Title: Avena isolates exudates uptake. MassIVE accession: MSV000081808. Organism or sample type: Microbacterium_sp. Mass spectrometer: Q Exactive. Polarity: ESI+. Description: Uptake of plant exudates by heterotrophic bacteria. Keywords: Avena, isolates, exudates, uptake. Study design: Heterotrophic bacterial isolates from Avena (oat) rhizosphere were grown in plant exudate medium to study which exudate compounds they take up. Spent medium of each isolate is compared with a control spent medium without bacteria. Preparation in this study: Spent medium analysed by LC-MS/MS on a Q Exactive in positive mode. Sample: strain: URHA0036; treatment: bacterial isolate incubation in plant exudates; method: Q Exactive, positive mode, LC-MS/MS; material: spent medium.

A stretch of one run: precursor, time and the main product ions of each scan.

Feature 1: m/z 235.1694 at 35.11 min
(235.170,1000),(128.954,150),(179.107,120),(144.994,59),(197.779,30),(57.071,30),(69.018,27),(90.960,27),(94.905,25),(70.922,24)

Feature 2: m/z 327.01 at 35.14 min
(98.985,1000),(174.993,539),(251.001,117),(204.981,30)

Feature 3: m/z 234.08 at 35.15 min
(234.077,1000),(144.994,846),(128.954,238),(112.074,198),(205.122,78),(149.061,47),(100.019,42),(88.023,41),(151.832,40),(64.004,39)

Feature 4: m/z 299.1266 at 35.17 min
(187.002,1000),(130.939,389),(243.065,160),(153.014,91),(56.038,31)

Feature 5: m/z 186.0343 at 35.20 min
(163.019,1000),(181.029,939),(88.022,453),(121.009,90),(83.087,79),(130.939,36)

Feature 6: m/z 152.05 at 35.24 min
(152.048,1000),(59.074,185),(58.066,148),(109.066,13),(105.971,10),(114.939,10),(122.071,9)

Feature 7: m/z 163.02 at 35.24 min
(163.019,1000),(105.034,317),(139.019,69),(121.008,47),(128.169,38)

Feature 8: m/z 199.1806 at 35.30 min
(74.097,1000),(199.181,774),(100.076,311),(111.118,201),(69.071,184),(175.986,180),(95.061,37)

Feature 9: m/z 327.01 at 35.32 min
(98.985,1000),(174.993,477),(251.001,140),(321.747,32)

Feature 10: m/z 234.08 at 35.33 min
(234.077,1000),(144.993,885),(128.954,294),(112.074,98),(205.123,91),(149.060,51),(84.884,50),(88.022,44)

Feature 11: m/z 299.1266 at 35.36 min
(187.002,1000),(130.939,388),(243.064,262),(212.858,49),(267.746,40)

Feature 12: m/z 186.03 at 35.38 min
(163.019,1000),(181.029,935),(88.022,460),(130.939,48),(139.019,34)

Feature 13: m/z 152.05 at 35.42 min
(152.048,1000),(59.074,199),(58.066,142),(89.061,10)

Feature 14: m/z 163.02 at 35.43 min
(163.019,1000),(105.034,478),(139.019,86),(136.951,57),(160.974,50)

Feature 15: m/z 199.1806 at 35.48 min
(74.097,1000),(199.181,715),(100.076,339),(69.071,180),(111.118,172),(175.985,160),(154.134,31),(157.975,30)

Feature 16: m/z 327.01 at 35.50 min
(98.985,1000),(174.993,426),(251.000,124),(314.149,30)

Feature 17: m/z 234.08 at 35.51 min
(144.993,1000),(234.077,976),(112.074,261),(128.954,191),(205.123,107),(149.061,89),(141.093,51),(61.909,44)

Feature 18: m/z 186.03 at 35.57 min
(163.018,1000),(181.029,948),(88.022,508),(130.939,60),(83.086,51)

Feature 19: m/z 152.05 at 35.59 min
(152.048,1000),(59.074,204),(58.066,127),(63.987,9)

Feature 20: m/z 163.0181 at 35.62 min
(163.018,1000),(105.034,279),(139.019,70)

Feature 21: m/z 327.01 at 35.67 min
(98.985,1000),(174.993,534),(251.000,215),(157.865,35),(227.135,33),(281.213,31),(251.961,30),(205.186,30)

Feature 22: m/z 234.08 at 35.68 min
(234.077,1000),(144.993,781),(128.954,173),(112.074,73),(149.060,55),(59.037,36)

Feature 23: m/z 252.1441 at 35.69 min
(252.145,1000),(104.108,403),(98.985,378),(132.102,31),(116.997,22),(143.825,21),(75.084,18)

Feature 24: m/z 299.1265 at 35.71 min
(187.002,1000),(130.939,313),(243.064,169),(153.013,78),(57.071,44),(195.128,32)

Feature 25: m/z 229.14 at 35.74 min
(83.086,1000),(129.055,340),(55.055,259),(211.132,226),(101.060,200),(62.015,163),(111.045,161),(60.973,152)

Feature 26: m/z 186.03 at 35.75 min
(163.019,1000),(181.029,939),(88.022,568),(83.086,45),(130.939,43)

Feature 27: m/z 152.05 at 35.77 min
(152.048,1000),(59.074,166),(58.066,160),(107.086,14),(54.046,11)

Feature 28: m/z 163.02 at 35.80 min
(163.019,1000),(105.034,387),(139.019,85)

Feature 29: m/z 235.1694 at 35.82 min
(235.170,1000),(179.107,122),(128.954,111),(57.071,34),(144.993,30),(114.090,24)

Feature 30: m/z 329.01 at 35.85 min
(98.985,1000),(174.993,363),(176.990,164),(252.997,65),(251.001,49),(217.019,31)

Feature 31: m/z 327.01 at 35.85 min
(98.985,1000),(174.993,594),(251.001,183),(187.104,37),(125.059,36),(62.903,31)

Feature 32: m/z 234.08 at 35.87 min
(234.077,1000),(144.993,895),(128.954,234),(112.074,99),(149.060,81),(205.124,62),(156.001,54),(180.106,48),(86.012,46),(86.931,46)

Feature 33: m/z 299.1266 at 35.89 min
(187.002,1000),(130.939,431),(243.066,148),(118.100,37),(51.993,34),(67.914,32),(83.991,31),(57.071,31)

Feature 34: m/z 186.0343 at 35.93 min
(163.019,1000),(181.029,955),(88.022,549),(83.086,102),(182.032,44),(139.019,43),(130.939,37),(168.082,34)

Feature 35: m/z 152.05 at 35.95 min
(152.048,1000),(59.074,160),(58.066,142),(122.095,11),(67.932,10)

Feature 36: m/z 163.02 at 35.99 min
(163.019,1000),(105.034,271),(121.008,74),(109.028,54),(84.009,37)

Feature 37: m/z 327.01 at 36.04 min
(98.985,1000),(174.993,467),(251.001,203),(202.190,31)

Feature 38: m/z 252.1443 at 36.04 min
(252.145,1000),(98.985,424),(104.108,365),(132.103,34),(141.003,25)

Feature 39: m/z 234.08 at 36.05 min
(234.077,1000),(144.994,849),(112.074,115),(128.954,112),(88.022,69),(132.117,68),(104.912,60)

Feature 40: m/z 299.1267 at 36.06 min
(187.002,1000),(130.939,582),(243.066,125),(153.014,75),(212.876,53)

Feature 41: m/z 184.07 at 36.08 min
(86.097,1000),(125.000,440),(105.034,252),(84.990,175)

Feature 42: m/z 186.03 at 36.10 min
(181.029,1000),(163.019,930),(88.022,649),(83.086,55),(130.940,36),(139.018,32)

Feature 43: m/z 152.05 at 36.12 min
(152.048,1000),(59.074,196),(58.066,131),(124.987,12),(74.998,11)

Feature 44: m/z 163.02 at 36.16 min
(163.019,1000),(105.034,382),(121.008,59),(67.068,43),(57.059,43)

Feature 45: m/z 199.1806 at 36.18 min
(74.097,1000),(199.182,664),(100.077,311),(111.117,193),(69.071,144),(175.986,109),(157.976,32)

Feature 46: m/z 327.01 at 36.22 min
(98.985,1000),(174.993,482),(251.000,151),(297.763,41)

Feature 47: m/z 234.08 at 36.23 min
(234.078,1000),(144.993,925),(128.954,154),(112.074,153),(200.109,72),(133.954,65),(57.071,59)

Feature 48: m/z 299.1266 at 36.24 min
(187.002,1000),(130.939,344),(243.065,149),(153.014,68),(57.071,46)

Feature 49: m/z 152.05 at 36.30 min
(152.048,1000),(59.074,210),(58.066,158),(147.156,11),(134.060,10),(66.998,10)

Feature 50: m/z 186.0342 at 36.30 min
(163.019,1000),(181.029,944),(88.022,584),(83.086,63),(130.940,62),(121.009,32)

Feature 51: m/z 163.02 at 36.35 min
(163.019,1000),(105.034,292),(121.008,91),(135.081,46),(84.005,45),(79.032,43),(130.096,43)

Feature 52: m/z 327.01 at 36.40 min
(98.985,1000),(174.993,551),(251.001,189),(167.827,40),(114.027,33)

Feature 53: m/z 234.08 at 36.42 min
(234.077,1000),(144.993,696),(112.074,124),(128.954,107),(88.022,67),(149.061,65),(182.996,49),(214.062,47)

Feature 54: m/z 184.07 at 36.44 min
(184.074,1000),(86.097,224),(125.001,115),(105.034,73),(78.994,62),(122.840,53),(78.027,50)

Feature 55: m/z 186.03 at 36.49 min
(163.019,1000),(181.029,882),(88.022,676),(83.086,66)

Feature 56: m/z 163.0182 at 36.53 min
(163.019,1000),(105.034,264),(139.019,200),(88.097,64),(67.925,57),(67.978,50),(137.992,46)

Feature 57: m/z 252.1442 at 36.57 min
(252.145,1000),(98.985,426),(104.108,355),(132.102,41),(59.050,28),(86.109,25),(166.141,22)

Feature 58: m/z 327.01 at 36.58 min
(98.985,1000),(174.993,434),(251.001,156),(212.855,66),(298.115,44),(143.037,39),(137.082,30)

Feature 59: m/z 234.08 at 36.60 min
(234.077,1000),(144.994,854),(128.954,187),(112.074,107),(88.022,95),(212.885,92),(55.021,56)

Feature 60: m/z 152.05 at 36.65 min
(152.048,1000),(59.074,200),(58.066,139),(107.087,16),(95.875,12)

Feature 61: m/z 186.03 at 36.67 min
(163.019,1000),(181.029,970),(88.022,641),(130.939,65),(83.087,51),(167.055,47),(132.842,40),(169.983,40),(63.022,33)

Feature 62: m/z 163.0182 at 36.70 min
(163.019,1000),(105.034,340),(139.018,55),(135.081,43)

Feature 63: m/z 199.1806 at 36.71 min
(74.097,1000),(199.182,656),(100.077,319),(69.071,213),(111.117,182),(175.986,52),(95.061,34)

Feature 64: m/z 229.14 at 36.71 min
(83.086,1000),(129.055,458),(111.045,451),(147.066,340),(55.055,255),(128.954,253)

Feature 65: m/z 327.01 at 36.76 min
(98.985,1000),(174.993,606),(251.001,171),(157.843,40)

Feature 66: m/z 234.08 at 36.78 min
(234.077,1000),(144.993,646),(128.954,168),(112.074,119),(88.023,91),(179.107,85),(175.853,82)

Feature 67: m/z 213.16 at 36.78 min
(88.077,1000),(213.160,694),(202.807,106),(94.966,105)

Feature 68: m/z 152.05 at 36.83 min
(152.048,1000),(59.074,197),(58.066,181),(142.170,15),(130.834,13)

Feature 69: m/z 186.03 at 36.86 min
(181.029,1000),(163.019,978),(88.022,787),(130.939,68),(151.964,36),(69.942,35)

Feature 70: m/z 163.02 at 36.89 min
(163.019,1000),(105.034,364),(139.019,66),(158.171,43),(121.008,42),(131.090,39),(73.942,36)

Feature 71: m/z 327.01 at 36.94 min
(98.985,1000),(174.993,428),(251.001,118),(155.204,35),(119.909,33),(96.995,33),(104.976,31)

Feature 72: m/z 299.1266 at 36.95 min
(187.002,1000),(130.939,481),(243.064,167),(153.014,87),(223.913,37)

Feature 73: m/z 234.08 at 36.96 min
(234.078,1000),(144.994,833),(128.954,151),(112.074,132),(179.107,85),(64.997,79),(111.049,74)

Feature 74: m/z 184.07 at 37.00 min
(184.074,1000),(86.097,124),(105.034,103),(125.000,74),(169.100,59)

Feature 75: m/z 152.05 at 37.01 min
(152.048,1000),(59.074,215),(58.066,142),(80.976,13),(77.904,13),(57.079,12)

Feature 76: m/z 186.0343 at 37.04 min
(163.019,1000),(88.022,955),(181.029,889),(83.087,130),(130.939,120),(164.023,57),(105.048,54),(125.033,50)

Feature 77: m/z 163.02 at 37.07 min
(163.019,1000),(105.034,362),(139.019,50)

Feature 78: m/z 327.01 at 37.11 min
(98.985,1000),(174.993,496),(251.001,146),(190.234,40),(251.267,38),(183.060,38),(252.071,36),(174.873,33)

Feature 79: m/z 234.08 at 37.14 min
(234.076,1000),(144.994,840),(128.954,372),(112.074,100),(196.855,84),(86.976,79),(230.774,77),(214.954,76),(83.885,67)

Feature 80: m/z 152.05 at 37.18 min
(152.048,1000),(59.074,206),(58.066,155),(108.855,15),(89.078,13),(77.953,13)

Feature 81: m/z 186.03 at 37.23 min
(88.022,1000),(163.019,700),(181.029,696),(83.086,78),(130.939,56),(110.975,50),(105.049,49),(142.069,45),(155.121,44),(59.991,42)

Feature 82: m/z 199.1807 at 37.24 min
(74.097,1000),(199.182,799),(100.076,346),(111.117,171),(69.071,163),(95.061,46),(175.986,36),(83.086,32)

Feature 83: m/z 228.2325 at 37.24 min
(228.233,1000),(83.086,122),(114.963,104),(127.973,54),(84.035,48),(72.104,48),(83.988,47),(72.010,46)

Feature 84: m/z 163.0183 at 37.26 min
(163.019,1000),(105.034,328),(121.008,60),(150.942,46),(114.045,40)

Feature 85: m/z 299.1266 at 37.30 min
(187.002,1000),(130.939,439),(243.064,142),(57.071,55),(153.014,47),(137.044,43),(99.871,35)

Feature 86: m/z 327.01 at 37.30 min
(98.985,1000),(174.993,529),(251.000,173),(219.254,37),(242.192,35),(186.045,34)

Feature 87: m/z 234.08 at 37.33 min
(234.077,1000),(144.994,832),(179.107,187),(109.042,102),(102.905,97)

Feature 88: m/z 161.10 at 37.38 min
(161.097,1000),(119.020,239),(133.066,150),(62.028,49),(65.913,48)

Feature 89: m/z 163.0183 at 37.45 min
(163.019,1000),(105.034,186),(139.019,90),(121.009,49),(65.995,34)

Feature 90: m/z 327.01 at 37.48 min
(98.985,1000),(174.993,530),(251.001,177),(212.841,51),(226.838,49),(181.178,36),(86.920,35)

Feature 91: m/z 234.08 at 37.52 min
(234.077,1000),(144.993,815),(128.954,150),(112.074,138),(57.071,89),(162.089,84)

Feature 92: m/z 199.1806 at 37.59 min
(74.097,1000),(199.182,787),(100.077,321),(111.118,271),(69.071,175),(95.061,39),(75.101,33)

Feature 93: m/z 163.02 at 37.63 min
(163.019,1000),(105.034,265),(139.019,51),(102.017,40),(142.894,37),(59.050,33),(113.846,32)

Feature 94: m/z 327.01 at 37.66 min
(98.985,1000),(174.993,418),(251.001,139),(317.831,38),(212.877,37),(325.274,37),(255.035,35),(127.065,32)

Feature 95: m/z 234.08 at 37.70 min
(234.077,1000),(144.993,776),(95.875,75),(68.071,67)

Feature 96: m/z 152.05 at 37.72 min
(152.048,1000),(59.074,197),(58.066,187)

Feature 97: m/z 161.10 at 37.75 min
(161.097,1000),(119.020,272),(133.065,248),(105.071,62),(88.077,58)

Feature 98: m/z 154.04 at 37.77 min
(149.972,1000),(131.962,433),(59.074,423),(58.066,397),(144.904,184)

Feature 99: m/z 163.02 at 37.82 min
(163.019,1000),(105.034,319),(139.018,65),(58.028,32)

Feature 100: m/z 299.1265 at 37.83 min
(187.001,1000),(130.939,420),(243.064,157),(153.014,126),(57.071,55),(111.902,39),(241.137,34)
